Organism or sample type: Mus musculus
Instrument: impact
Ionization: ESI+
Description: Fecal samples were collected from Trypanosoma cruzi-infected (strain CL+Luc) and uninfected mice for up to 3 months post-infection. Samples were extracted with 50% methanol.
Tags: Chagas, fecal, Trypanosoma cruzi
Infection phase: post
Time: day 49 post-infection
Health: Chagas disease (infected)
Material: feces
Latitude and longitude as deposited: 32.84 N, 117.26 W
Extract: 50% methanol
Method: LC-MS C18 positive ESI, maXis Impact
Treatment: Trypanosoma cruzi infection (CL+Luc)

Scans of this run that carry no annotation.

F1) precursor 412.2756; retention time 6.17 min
<pre>
135.1228/1388
147.1225/1484
149.1373/1028
161.1375/1338
175.1526/1155
215.1841/1396
247.1739/1295
357.2816/9999
358.2848/2395
395.2282/1037
</pre>

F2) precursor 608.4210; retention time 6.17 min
<pre>
357.2813/9999
358.2850/3037
359.2882/381
431.2488/1664
432.2529/424
447.2436/475
449.2589/4841
450.2617/1338
467.2693/2269
468.2730/738
</pre>

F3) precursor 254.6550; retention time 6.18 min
<pre>
93.0772/5927
95.0922/4963
107.0918/6357
109.1079/4724
130.0536/4665
137.0595/4958
170.0831/6313
197.1051/5097
203.0637/4753
225.1374/9999
</pre>

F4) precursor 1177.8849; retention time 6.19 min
<pre>
339.2712/490
357.2815/9999
358.2848/2546
359.2875/329
375.2918/1817
376.2954/479
767.5819/236
785.5927/1260
786.5960/683
</pre>

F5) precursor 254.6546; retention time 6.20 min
<pre>
93.0764/6381
95.0919/6513
105.0759/7748
107.0925/8969
109.1071/5991
119.0918/5966
123.0452/5371
130.0523/6298
217.0802/8495
225.1362/9999
</pre>

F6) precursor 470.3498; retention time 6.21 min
<pre>
85.0358/3781
95.0921/933
121.1070/1235
135.1221/1423
144.1077/1317
259.2077/753
277.2204/2785
278.2214/965
379.2503/1064
470.3492/9999
</pre>

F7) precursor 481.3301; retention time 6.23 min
<pre>
149.1020/442
184.0765/266
306.2819/457
341.2139/302
397.2731/891
432.2552/414
437.2664/1177
438.2674/358
450.2649/481
481.3308/9999
</pre>

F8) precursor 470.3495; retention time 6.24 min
<pre>
85.0358/4768
121.1069/1743
133.1062/1147
135.1226/1838
277.2181/3205
379.2505/1863
431.2492/1979
449.2623/1947
467.2725/1143
470.3510/9999
</pre>

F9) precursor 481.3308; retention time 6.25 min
<pre>
149.1015/516
306.2802/407
397.2739/871
432.2508/438
437.2686/1059
438.2729/280
449.2600/340
450.2639/612
468.2784/270
481.3309/9999
</pre>

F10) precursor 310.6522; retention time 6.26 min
<pre>
202.0219/1700
204.0378/1605
220.0331/2336
222.0501/1686
230.0174/1548
238.0423/4482
240.0578/2081
248.0277/3442
266.0379/9999
284.0478/1708
</pre>

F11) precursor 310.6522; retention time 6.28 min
<pre>
159.1224/1328
202.0225/1999
220.0325/2903
222.0487/1926
230.0163/1784
238.0427/5302
240.0582/3567
248.0259/4404
266.0375/9999
284.0476/1860
</pre>

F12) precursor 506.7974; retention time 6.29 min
<pre>
230.0170/1568
248.0265/4314
266.0378/9477
355.2672/9999
356.2694/2154
357.2831/5117
429.2343/1550
431.2471/1410
447.2458/1546
449.2587/2907
</pre>

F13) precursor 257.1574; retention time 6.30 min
<pre>
93.0769/4187
95.0923/3735
105.0761/3933
107.0914/5053
144.0678/3303
170.0834/5434
177.0914/3398
184.0987/3449
197.1057/3640
225.1379/9999
</pre>

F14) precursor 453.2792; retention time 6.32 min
<pre>
149.1023/1825
194.1095/1366
357.2832/3271
413.2404/1711
415.2807/2688
417.2664/2573
431.2462/1955
433.2868/1349
449.2617/3186
453.2763/9999
</pre>

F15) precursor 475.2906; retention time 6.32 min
<pre>
149.1015/2641
189.1318/1588
413.2393/2179
431.2468/4340
439.2792/3320
439.7808/1780
449.2601/6093
450.2616/2095
467.2695/2934
475.2921/9999
</pre>

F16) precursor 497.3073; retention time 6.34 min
<pre>
131.0766/537
184.0784/1206
333.2468/979
357.2828/529
449.2580/1019
461.2911/1821
461.7951/1515
479.3190/612
495.3091/1515
497.3103/9999
</pre>

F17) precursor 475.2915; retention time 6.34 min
<pre>
131.0758/1669
149.1026/2115
337.2101/1383
413.2368/2280
431.2493/4492
439.2807/1555
449.2589/6699
450.2620/1575
467.2727/2573
475.2895/9999
</pre>

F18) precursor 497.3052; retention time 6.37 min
<pre>
184.0773/1055
333.2430/1083
357.2815/662
449.2599/1207
461.2926/1860
461.7943/1431
467.2676/565
481.3340/585
495.3087/3742
497.3120/9999
</pre>

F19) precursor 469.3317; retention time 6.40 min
<pre>
85.0368/457
161.1387/517
173.1403/320
175.1513/293
413.2325/299
431.2475/642
449.2603/777
467.2818/808
467.3170/1402
469.3300/9999
</pre>

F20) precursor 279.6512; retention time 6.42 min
<pre>
104.1131/4594
125.0061/2331
131.0072/2007
149.0196/2171
172.9569/2336
180.9615/2375
184.0782/9999
198.9722/2944
216.9828/3120
225.1377/2666
</pre>

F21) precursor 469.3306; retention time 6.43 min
<pre>
109.1080/373
135.1254/389
147.1213/501
161.1398/357
413.2432/341
431.2469/437
449.2586/954
467.2719/520
467.3169/1759
469.3316/9999
</pre>

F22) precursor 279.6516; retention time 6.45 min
<pre>
104.1130/4055
125.0052/2805
131.0071/1921
136.9368/2231
154.9468/2536
172.9569/2119
184.0784/9999
198.9723/2529
216.9821/2220
225.1376/2558
</pre>

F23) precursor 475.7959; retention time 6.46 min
<pre>
149.1014/3269
184.0792/4353
280.1503/4714
337.2086/2749
413.2394/5742
431.2504/8944
432.2539/2549
449.2587/9999
450.2622/3444
467.2708/4553
</pre>

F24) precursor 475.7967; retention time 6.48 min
<pre>
149.1019/2001
184.0783/3091
280.1537/2193
337.2064/2065
413.2398/4707
431.2487/8149
432.2515/2026
449.2586/9999
450.2626/2441
467.2696/4096
</pre>

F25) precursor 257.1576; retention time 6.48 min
<pre>
93.0761/4304
95.0919/3913
107.0919/6801
109.1073/3664
130.0528/3672
170.0835/5043
177.0910/4409
184.0989/3288
216.1321/3376
225.1369/9999
</pre>

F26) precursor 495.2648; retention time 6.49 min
<pre>
135.1221/3142
184.0789/9999
222.1316/5135
335.2146/3648
357.2791/2364
367.2180/2516
449.2580/5892
461.2904/2837
467.2661/2516
493.2929/7061
</pre>

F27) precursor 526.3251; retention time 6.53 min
<pre>
131.0767/1200
142.0314/476
165.0959/1125
201.1026/384
230.1195/583
449.2588/344
490.3129/3081
490.8163/2270
491.3168/438
526.3235/9999
</pre>

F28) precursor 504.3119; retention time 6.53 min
<pre>
131.0755/1686
201.1036/485
449.2570/948
467.2684/451
468.3013/3708
468.8029/1628
469.3054/693
501.3532/1450
502.3568/936
504.3112/9999
</pre>

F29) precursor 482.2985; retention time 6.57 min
<pre>
131.0759/982
149.1009/961
230.1206/624
259.1432/664
308.2990/624
446.2883/3100
446.7903/1902
447.2935/739
479.2841/599
482.2988/9999
</pre>

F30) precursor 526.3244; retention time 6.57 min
<pre>
131.0757/1048
142.0325/383
165.0967/712
194.1119/243
201.1007/405
230.1211/439
490.3130/3950
490.8146/2115
491.3163/770
526.3238/9999
</pre>

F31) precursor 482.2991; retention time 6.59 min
<pre>
131.0753/662
149.1005/347
308.2980/730
397.2736/407
437.2664/364
446.2877/1743
446.7901/1405
447.2920/413
479.2781/304
482.2987/9999
</pre>

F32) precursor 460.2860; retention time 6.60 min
<pre>
121.1069/773
149.1013/4377
149.1392/749
151.0808/4265
189.1318/1843
191.1111/1269
205.1288/793
424.2769/1442
424.7760/942
460.2853/9999
</pre>

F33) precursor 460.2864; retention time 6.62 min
<pre>
135.1214/711
147.1214/743
149.1011/3571
151.0811/5781
161.1363/796
189.1325/1507
191.1108/1412
205.1271/853
424.2776/998
460.2845/9999
</pre>

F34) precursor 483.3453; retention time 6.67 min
<pre>
149.1029/106
184.0773/61
208.0701/68
308.2942/57
397.2739/147
441.3401/84
446.2847/136
463.2790/71
481.3311/2162
483.3457/9999
</pre>

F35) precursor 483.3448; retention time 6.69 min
<pre>
126.0268/83
147.1221/79
149.1006/87
161.1361/73
184.0769/61
189.1324/85
232.1501/60
446.2855/108
481.3305/1316
483.3454/9999
</pre>

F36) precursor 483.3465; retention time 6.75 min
<pre>
149.1031/162
201.1029/63
232.1528/66
241.1603/65
355.2300/83
381.2811/77
397.2773/64
446.2878/94
481.3279/1643
483.3459/9999
</pre>

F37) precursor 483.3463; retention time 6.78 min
<pre>
149.1023/485
201.0989/192
259.1416/202
337.2061/334
338.2101/162
355.2186/494
356.2196/410
481.2983/1804
481.3295/2553
483.3460/9999
</pre>

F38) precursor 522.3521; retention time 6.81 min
<pre>
86.1039/334
104.1129/2347
125.0054/555
131.0766/630
184.0783/9999
185.0822/683
339.2926/384
504.3443/313
519.3032/281
522.3570/1872
</pre>

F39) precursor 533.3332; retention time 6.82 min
<pre>
103.0799/199
131.0758/709
132.0801/192
201.1027/331
242.2864/258
355.2153/181
497.3224/2510
497.8253/1507
498.3252/386
533.3326/9999
</pre>

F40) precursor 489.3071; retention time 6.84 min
<pre>
117.0980/195
122.0329/370
131.0747/317
175.1386/230
453.2941/919
453.7964/851
454.3028/309
486.3659/868
487.3766/3410
489.3074/9999
</pre>

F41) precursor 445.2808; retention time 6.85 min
<pre>
149.1010/2863
174.0957/950
189.1305/1169
194.1110/1249
201.1018/1986
230.1234/1193
259.1423/1020
409.2685/2458
409.7737/1299
445.2794/9999
</pre>

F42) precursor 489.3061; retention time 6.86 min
<pre>
117.0993/212
375.1985/269
453.2942/958
453.7990/610
454.2963/234
460.3058/269
460.8094/199
486.3653/706
487.3764/3730
489.3061/9999
</pre>

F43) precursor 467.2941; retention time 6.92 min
<pre>
149.1012/1456
150.1033/507
189.1333/782
292.3013/547
301.1537/367
331.1747/359
431.2831/341
438.2877/309
465.2983/2946
467.2944/9999
</pre>

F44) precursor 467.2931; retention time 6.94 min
<pre>
95.0904/333
149.1021/1509
189.1316/1125
255.2121/393
292.3027/476
315.2334/421
411.3627/417
438.2949/399
465.2986/2296
467.2933/9999
</pre>

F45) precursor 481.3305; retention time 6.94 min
<pre>
104.1144/454
125.0073/224
165.0957/182
181.0299/139
184.0789/603
187.0414/509
317.2474/1076
318.2495/260
445.2813/172
481.3309/9999
</pre>

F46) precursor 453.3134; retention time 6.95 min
<pre>
135.1221/582
137.0651/1323
147.1221/587
151.0797/648
177.0956/659
317.2553/865
361.2740/551
389.2181/535
451.3584/499
453.3130/9999
</pre>

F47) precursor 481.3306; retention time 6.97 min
<pre>
104.1134/399
149.1022/157
165.0953/181
184.0770/342
187.0404/206
224.0938/303
317.2484/730
318.2507/169
445.7828/150
481.3307/9999
</pre>

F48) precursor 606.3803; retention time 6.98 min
<pre>
131.0760/1637
199.0250/751
217.0354/429
259.1399/272
570.3696/2602
570.8721/1853
571.3699/792
603.3915/544
604.4012/316
606.3799/9999
</pre>

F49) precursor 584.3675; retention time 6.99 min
<pre>
103.0815/250
131.0762/1477
194.1124/182
201.0999/264
259.1423/256
369.3531/276
548.3571/2739
548.8589/2092
549.3599/737
584.3660/9999
</pre>

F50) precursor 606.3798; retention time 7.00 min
<pre>
131.0764/1307
199.0257/617
217.0363/335
259.1454/259
570.3700/2766
570.8718/1985
571.3729/555
603.3889/442
604.3911/263
606.3797/9999
</pre>

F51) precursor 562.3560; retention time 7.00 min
<pre>
103.0810/162
131.0758/1008
201.1008/290
230.1232/199
383.3320/176
526.3418/2744
526.8460/1402
527.3479/701
527.8492/253
562.3539/9999
</pre>

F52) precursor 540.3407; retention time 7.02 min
<pre>
131.0755/772
132.0783/137
194.1131/144
201.1019/231
223.1315/163
230.1220/290
504.3292/2915
504.8319/1734
505.3362/557
540.3403/9999
</pre>

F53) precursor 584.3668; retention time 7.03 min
<pre>
103.0809/172
131.0763/873
141.0231/199
201.0975/172
230.1205/228
369.3503/139
548.3564/2234
548.8589/1775
549.3595/579
584.3659/9999
</pre>

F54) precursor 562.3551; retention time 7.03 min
<pre>
117.0980/209
131.0757/898
132.0796/146
201.1003/307
230.1202/282
259.1419/162
526.3430/2500
526.8459/1774
527.3517/451
562.3539/9999
</pre>

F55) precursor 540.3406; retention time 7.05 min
<pre>
117.0985/145
131.0758/674
175.1394/157
201.1035/187
230.1206/294
504.3305/1915
504.8336/1045
505.3321/432
505.8352/133
540.3405/9999
</pre>

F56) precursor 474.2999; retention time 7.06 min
<pre>
131.0759/424
194.1123/304
201.1003/393
230.1208/364
259.1405/352
438.2907/3210
438.7914/1791
439.2963/729
451.2770/290
474.3017/9999
</pre>

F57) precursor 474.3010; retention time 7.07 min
<pre>
131.0757/419
165.0964/307
201.1000/478
223.1348/370
230.1222/328
438.2895/3567
438.7931/2573
439.2914/608
451.2766/375
474.3011/9999
</pre>

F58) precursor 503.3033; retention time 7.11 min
<pre>
415.2540/1232
433.2646/3501
451.2758/4899
452.2769/1142
467.2925/3388
467.7955/1120
500.3799/1651
501.3221/802
501.3536/1474
503.3030/9999
</pre>

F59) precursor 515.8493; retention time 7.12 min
<pre>
117.0982/6152
375.2036/5742
433.2488/3911
482.3187/7577
482.8173/5927
489.3252/9999
489.8316/4807
513.3506/5131
514.2629/6171
514.2973/4174
</pre>

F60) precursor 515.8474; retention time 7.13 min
<pre>
117.0969/5878
175.1369/3901
375.2034/6591
433.2396/4692
482.3137/9999
489.3241/4370
491.2878/5356
513.3231/3974
513.3555/5380
514.2638/6025
</pre>

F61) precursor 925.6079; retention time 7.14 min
<pre>
922.0091/9999
923.0119/2646
924.0137/442
925.6080/6005
</pre>

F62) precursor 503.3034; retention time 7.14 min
<pre>
415.2540/1183
433.2592/3767
451.2743/7846
452.2817/1614
467.2950/3059
467.7994/1937
500.3796/1970
501.3178/1870
501.3572/2844
503.3049/9999
</pre>

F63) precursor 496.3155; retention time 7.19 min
<pre>
117.0953/203
131.0761/142
184.0789/142
389.2187/347
447.2585/273
467.3146/433
467.8142/189
468.3190/151
493.2936/141
496.3158/9999
</pre>

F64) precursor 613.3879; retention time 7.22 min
<pre>
103.0814/196
117.0982/172
131.0751/1402
189.1164/147
230.1191/221
577.3783/2235
577.8789/1716
578.3787/783
578.8777/154
613.3878/9999
</pre>

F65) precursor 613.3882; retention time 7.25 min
<pre>
103.0819/151
117.0987/227
131.0760/808
230.1198/129
577.3767/1415
577.8802/1301
578.3836/470
584.3876/116
611.3514/116
613.3872/9999
</pre>

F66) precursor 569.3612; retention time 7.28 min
<pre>
117.0986/186
131.0758/527
165.0980/220
175.1389/192
230.1234/109
533.3514/1085
533.8543/803
534.3566/222
540.3596/115
569.3609/9999
</pre>

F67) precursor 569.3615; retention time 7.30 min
<pre>
117.0952/139
131.0759/238
165.0965/169
175.1360/173
361.1886/133
533.3491/745
533.8528/331
534.3535/213
540.3596/162
569.3607/9999
</pre>

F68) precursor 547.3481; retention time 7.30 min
<pre>
117.0959/257
131.0766/287
175.1386/191
433.2427/130
487.2806/157
505.3210/224
511.3368/786
511.8354/383
518.3496/188
547.3480/9999
</pre>

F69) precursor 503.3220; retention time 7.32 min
<pre>
131.0755/508
194.1107/241
201.1012/369
467.3124/4387
467.8148/2661
468.3172/887
500.3806/304
501.3309/333
501.3648/499
503.3212/9999
</pre>

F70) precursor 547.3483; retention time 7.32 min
<pre>
117.0964/167
131.0770/193
175.1409/153
433.2441/169
505.3229/157
511.3369/501
511.8379/290
518.3504/316
518.8483/153
547.3481/9999
</pre>

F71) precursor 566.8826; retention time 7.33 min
<pre>
117.0961/6655
165.0959/3220
175.1376/3745
361.1853/2922
419.2240/2973
477.2679/3117
533.3490/9999
533.8472/4228
540.3565/5576
540.8619/3776
</pre>

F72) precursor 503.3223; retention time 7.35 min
<pre>
122.0317/233
131.0758/693
201.1009/410
438.2908/246
467.3120/4455
467.8142/2668
468.3130/995
468.8196/233
501.3606/373
503.3224/9999
</pre>

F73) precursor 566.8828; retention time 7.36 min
<pre>
103.0448/5146
117.0968/4794
131.0759/5512
165.0958/4116
175.1386/4853
477.2715/5454
533.3529/9999
533.8461/4155
540.3635/7143
540.8620/4738
</pre>

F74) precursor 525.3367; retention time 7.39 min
<pre>
104.1135/457
117.0965/193
125.0059/220
184.0786/2627
185.0853/217
489.3265/412
489.8253/293
496.3318/352
496.8364/374
525.3351/9999
</pre>

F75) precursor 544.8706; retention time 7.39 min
<pre>
117.0971/6240
131.0766/5336
175.1391/4611
375.1993/4963
491.2816/5712
505.3152/9999
511.3403/8193
518.3460/7192
523.3298/7016
543.3176/6967
</pre>

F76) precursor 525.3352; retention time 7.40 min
<pre>
104.1144/536
117.0954/209
131.0759/288
142.9447/209
175.1390/191
184.0791/2346
489.3209/325
496.3303/340
496.8414/269
525.3362/9999
</pre>

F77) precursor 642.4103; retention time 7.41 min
<pre>
103.0837/231
131.0760/1610
165.0963/769
343.2253/230
469.3671/1055
470.3729/377
606.3994/2293
606.8993/1306
607.4037/666
642.4086/9999
</pre>

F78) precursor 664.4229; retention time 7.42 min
<pre>
103.0814/285
117.0949/202
131.0767/1544
175.1352/274
189.1178/269
383.2177/206
628.4139/1752
628.9167/1268
629.4144/509
664.4224/9999
</pre>

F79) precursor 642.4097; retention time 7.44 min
<pre>
103.0811/362
131.0762/1488
165.0956/1390
259.1405/203
469.3674/2080
470.3710/557
606.3973/1636
606.8982/1200
607.4034/456
642.4081/9999
</pre>

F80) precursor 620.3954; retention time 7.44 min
<pre>
103.0814/304
117.0968/233
131.0759/1357
132.0800/170
321.2434/141
584.3856/2424
584.8843/1550
585.3869/627
585.8866/248
620.3954/9999
</pre>

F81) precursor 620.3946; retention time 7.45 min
<pre>
103.0811/156
117.0999/179
131.0760/1324
132.0815/138
230.1225/215
584.3835/2088
584.8842/1501
585.3876/543
617.3832/191
620.3943/9999
</pre>

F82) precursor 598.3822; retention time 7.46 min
<pre>
117.0976/255
131.0757/772
189.1137/108
230.1197/195
403.2348/103
562.3713/1897
562.8712/1214
563.3735/513
563.8735/146
598.3813/9999
</pre>

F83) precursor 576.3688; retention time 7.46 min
<pre>
103.0822/294
117.0971/209
131.0750/1405
259.1417/252
540.3578/2140
540.8586/1614
541.3577/625
541.8602/227
573.3765/240
576.3675/9999
</pre>

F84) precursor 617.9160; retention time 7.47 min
<pre>
103.0814/991
117.0969/3042
131.0759/9154
175.1388/1125
233.1801/1260
584.3846/9999
584.8841/6054
585.3813/1389
614.3987/1037
616.3671/1061
</pre>

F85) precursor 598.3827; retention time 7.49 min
<pre>
103.0452/127
117.0976/233
131.0767/592
175.1382/269
562.3724/1091
562.8737/898
563.3782/370
569.3821/184
569.8834/134
598.3814/9999
</pre>

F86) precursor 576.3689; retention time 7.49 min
<pre>
81.0375/145
103.0807/168
117.0973/282
131.0757/911
189.1189/194
540.3586/1819
540.8615/996
541.3595/478
541.8597/139
576.3697/9999
</pre>

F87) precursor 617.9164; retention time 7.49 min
<pre>
117.0975/4548
131.0761/3371
175.1389/2673
233.1754/1516
584.3864/9999
584.8867/5029
585.3867/1516
591.3876/1756
614.4037/1376
615.3926/2179
</pre>

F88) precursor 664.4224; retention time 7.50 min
<pre>
117.0962/514
131.0760/384
175.1388/364
233.1794/234
377.1834/268
609.3442/183
628.4126/342
628.8773/167
628.9161/183
664.4211/9999
</pre>

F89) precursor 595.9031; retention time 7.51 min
<pre>
99.0877/2102
117.0974/5580
131.0769/5239
175.1365/4978
361.1831/2300
562.3696/9999
562.8753/3891
563.3680/2246
569.3818/4267
569.8845/3405
</pre>

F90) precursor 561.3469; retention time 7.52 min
<pre>
117.0965/195
131.0761/1411
525.2640/186
525.3364/2751
525.8383/1383
526.3366/712
526.8377/193
532.3429/503
532.8385/177
561.3453/9999
</pre>

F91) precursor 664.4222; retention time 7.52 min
<pre>
99.0872/195
117.0973/525
131.0761/430
175.1380/290
389.2526/245
628.3962/435
628.8987/306
635.9149/199
662.3948/246
664.4211/9999
</pre>

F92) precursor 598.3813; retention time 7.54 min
<pre>
103.0449/130
117.0963/209
175.1376/187
361.1836/130
562.3721/220
562.8678/181
569.3773/217
569.8786/120
593.3518/139
598.3812/9999
</pre>

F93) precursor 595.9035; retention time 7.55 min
<pre>
103.0443/5463
117.0972/9999
131.0761/3908
175.1386/4685
361.1924/5561
419.2296/3996
477.2704/3762
562.3763/6879
569.3805/6845
593.3564/4616
</pre>

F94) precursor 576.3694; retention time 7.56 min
<pre>
117.0973/302
131.0771/168
175.1367/244
375.2001/186
433.2420/179
540.3573/202
540.8627/174
547.3647/278
547.8690/211
576.3689/9999
</pre>

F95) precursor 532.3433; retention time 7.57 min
<pre>
117.0969/150
131.0753/924
201.0984/140
389.2533/146
461.2724/139
496.3322/3564
496.8312/2459
497.3365/960
497.8340/202
532.3419/9999
</pre>

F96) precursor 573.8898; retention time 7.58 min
<pre>
117.0967/6772
131.0770/5434
175.1375/8183
375.2010/4218
491.2817/5375
540.3552/5751
547.3641/9999
547.8649/6860
549.3254/4729
572.3367/4609
</pre>

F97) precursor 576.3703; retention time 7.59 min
<pre>
103.0451/156
117.0974/219
375.1992/177
433.2420/212
540.3560/223
540.8651/162
547.3671/267
547.8698/154
549.3214/129
576.3694/9999
</pre>

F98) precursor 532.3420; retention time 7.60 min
<pre>
131.0763/555
175.1384/258
181.0864/210
194.1107/210
313.2008/189
496.3327/4177
496.8365/2447
497.3323/1266
519.3080/194
532.3421/9999
</pre>

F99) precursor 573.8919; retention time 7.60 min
<pre>
103.0453/9628
117.0978/9999
175.1363/7494
375.1984/5776
433.2423/5102
540.3549/7353
540.8586/5497
547.3687/9023
547.8741/7099
549.3287/4316
</pre>

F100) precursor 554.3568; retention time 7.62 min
<pre>
131.0764/222
175.1391/148
331.1769/137
389.2177/266
447.2583/161
518.3505/162
525.3593/253
525.8637/215
526.3577/140
554.3567/9999
</pre>

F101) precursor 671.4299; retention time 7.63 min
<pre>
117.0982/246
131.0761/1892
279.2357/220
635.4208/1633
635.9220/1618
636.4274/593
636.9242/267
667.8967/248
668.4078/203
671.4296/9999
</pre>

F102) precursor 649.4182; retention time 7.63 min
<pre>
103.0819/345
131.0766/1916
189.1161/247
613.4066/1988
613.9066/1046
614.4051/430
614.9105/273
645.8813/349
646.3895/259
649.4175/9999
</pre>

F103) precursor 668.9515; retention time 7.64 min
<pre>
103.0830/2192
117.0968/1548
131.0759/9999
175.1381/2403
189.1183/1597
635.4190/8866
635.9216/8442
636.4196/2145
665.4230/3203
667.3980/2837
</pre>

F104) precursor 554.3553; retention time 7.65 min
<pre>
117.0621/196
117.0968/310
131.0760/202
331.1742/231
389.2170/171
447.2593/221
525.3549/431
525.8507/357
526.3513/161
554.3553/9999
</pre>

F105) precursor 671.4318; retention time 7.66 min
<pre>
103.0816/266
117.0968/386
131.0756/1327
175.1401/184
189.1151/210
635.4175/1214
635.9171/691
636.4135/303
636.9172/150
671.4303/9999
</pre>

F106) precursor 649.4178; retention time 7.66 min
<pre>
117.0971/230
131.0766/1191
175.1391/175
189.1169/194
335.2577/323
613.4065/1778
613.9092/1179
614.4119/666
647.3883/155
649.4179/9999
</pre>

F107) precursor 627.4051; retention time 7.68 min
<pre>
103.0802/177
117.0953/328
131.0756/927
175.1382/222
189.1169/132
591.3931/1256
591.8962/751
592.3992/416
623.8748/199
627.4030/9999
</pre>

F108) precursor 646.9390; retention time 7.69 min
<pre>
117.0969/2551
131.0764/3789
175.1382/1531
335.2588/9999
336.2629/1887
613.4058/3520
613.9064/3530
614.4116/1321
643.4095/1142
645.3851/1396
</pre>

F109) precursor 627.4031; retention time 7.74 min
<pre>
103.0456/165
117.0972/322
175.1374/231
361.1849/125
535.3133/118
591.3897/176
591.8987/121
598.4023/154
598.9062/141
627.4033/9999
</pre>

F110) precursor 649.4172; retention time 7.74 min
<pre>
103.0447/140
117.0972/321
175.1375/297
335.2595/684
347.1671/180
463.2537/189
521.2897/136
620.4114/251
637.3794/153
649.4161/9999
</pre>

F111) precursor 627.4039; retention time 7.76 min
<pre>
117.0977/296
175.1385/197
361.1873/148
419.2296/194
535.3112/109
591.3980/121
593.3575/169
598.4052/209
598.9025/164
627.4039/9999
</pre>

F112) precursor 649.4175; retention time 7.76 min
<pre>
117.0967/301
131.0755/157
175.1384/155
233.1797/141
335.2610/251
405.2114/140
463.2577/157
620.4166/203
620.9167/217
649.4169/9999
</pre>

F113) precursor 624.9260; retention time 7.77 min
<pre>
103.0465/5703
117.0971/9999
175.1376/8627
361.1846/4711
419.2263/6738
477.2680/5434
593.3530/6157
598.4009/4577
598.9052/5497
622.0302/9926
</pre>

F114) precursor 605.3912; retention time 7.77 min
<pre>
103.0451/136
117.0970/296
165.0959/418
175.1377/236
375.2006/165
549.3246/138
569.3842/155
576.3865/174
576.8948/137
605.3900/9999
</pre>

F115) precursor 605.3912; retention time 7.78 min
<pre>
103.0448/236
117.0974/303
165.0958/395
175.1366/220
375.2019/232
433.2437/210
491.2805/175
569.3795/251
576.3841/287
605.3899/9999
</pre>

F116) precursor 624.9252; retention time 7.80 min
<pre>
99.0870/4008
117.0966/8388
175.1372/6078
233.1765/4179
361.1844/4851
477.2712/4123
591.3965/3667
598.3983/4179
598.9080/3952
622.0316/9999
</pre>

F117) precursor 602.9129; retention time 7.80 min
<pre>
99.0866/2802
103.0457/6576
117.0960/9999
175.1381/7118
317.1625/2759
433.2437/4621
491.2875/2863
549.3267/3530
576.3839/7939
576.8932/4970
</pre>

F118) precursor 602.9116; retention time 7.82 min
<pre>
103.0463/6952
117.0959/9999
157.1081/4389
375.2014/5146
433.2390/7519
491.2857/6762
569.3785/3803
576.3935/5502
576.8894/4433
601.3613/5419
</pre>
